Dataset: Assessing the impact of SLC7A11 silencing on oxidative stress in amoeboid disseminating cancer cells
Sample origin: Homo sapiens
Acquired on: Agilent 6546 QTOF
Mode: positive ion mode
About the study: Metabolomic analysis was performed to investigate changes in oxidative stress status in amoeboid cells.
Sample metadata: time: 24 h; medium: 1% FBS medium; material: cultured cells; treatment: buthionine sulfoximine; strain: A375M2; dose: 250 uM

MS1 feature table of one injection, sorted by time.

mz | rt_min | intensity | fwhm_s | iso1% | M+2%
1121.904 | 12.04 | 5.1e3 | 7 | - | -
988.647 | 12.04 | 4.8e3 | 4 | - | -
162.127 | 12.06 | 2.4e4 | 5 | - | -
244.155 | 12.06 | 1.4e4 | 4 | - | -
345.186 | 12.06 | 9.2e3 | 5 | - | -
1120.323 | 12.06 | 8.5e3 | 7 | - | -
1210.844 | 12.06 | 7.1e3 | 7 | - | -
1128.660 | 12.06 | 6.7e3 | 9 | - | -
1200.289 | 12.06 | 6.6e3 | 5 | - | -
1203.422 | 12.06 | 6.0e3 | 7 | - | -
1292.685 | 12.06 | 5.7e3 | 6 | - | -
1209.288 | 12.06 | 5.4e3 | 9 | - | -
1203.563 | 12.06 | 4.5e3 | 9 | - | -
1209.353 | 12.06 | 4.3e3 | 5 | - | -
1058.367 | 12.06 | 4.1e3 | 5 | - | -
1128.530 | 12.07 | 7.5e3 | 8 | - | -
1210.707 | 12.07 | 7.1e3 | 6 | - | -
1212.282 | 12.07 | 7.0e3 | 8 | - | -
1130.264 | 12.07 | 6.7e3 | 7 | - | -
1059.622 | 12.07 | 6.5e3 | 8 | - | -
921.999 | 12.07 | 5.3e3 | 28 | - | -
1210.769 | 12.07 | 4.6e3 | 7 | - | -
1130.123 | 12.09 | 7.6e3 | 6 | - | -
1130.196 | 12.09 | 6.3e3 | 5 | - | -
1128.857 | 12.09 | 5.7e3 | 8 | - | -
1209.636 | 12.09 | 5.5e3 | 9 | - | -
1201.637 | 12.09 | 5.3e3 | 6 | - | -
450.808 | 12.11 | 4.2e3 | 5 | - | -
269.134 | 12.12 | 7.6e3 | 9 | - | -
1302.145 | 12.12 | 4.4e3 | 7 | - | -
126.935 | 12.12 | 4.3e3 | 5 | - | -
136.930 | 12.16 | 4.1e3 | 8 | - | -
574.281 | 12.17 | 1.6e4 | 4 | - | -
372.150 | 12.17 | 8.9e3 | 4 | - | -
195.111 | 12.17 | 6.2e3 | 5 | - | -
103.053 | 12.19 | 2.0e4 | 5 | - | -
130.064 | 12.19 | 1.6e4 | 5 | - | -
120.080 | 12.19 | 1.6e4 | 7 | - | -
104.049 | 12.19 | 1.5e4 | 5 | - | -
146.095 | 12.19 | 1.1e4 | 5 | - | -
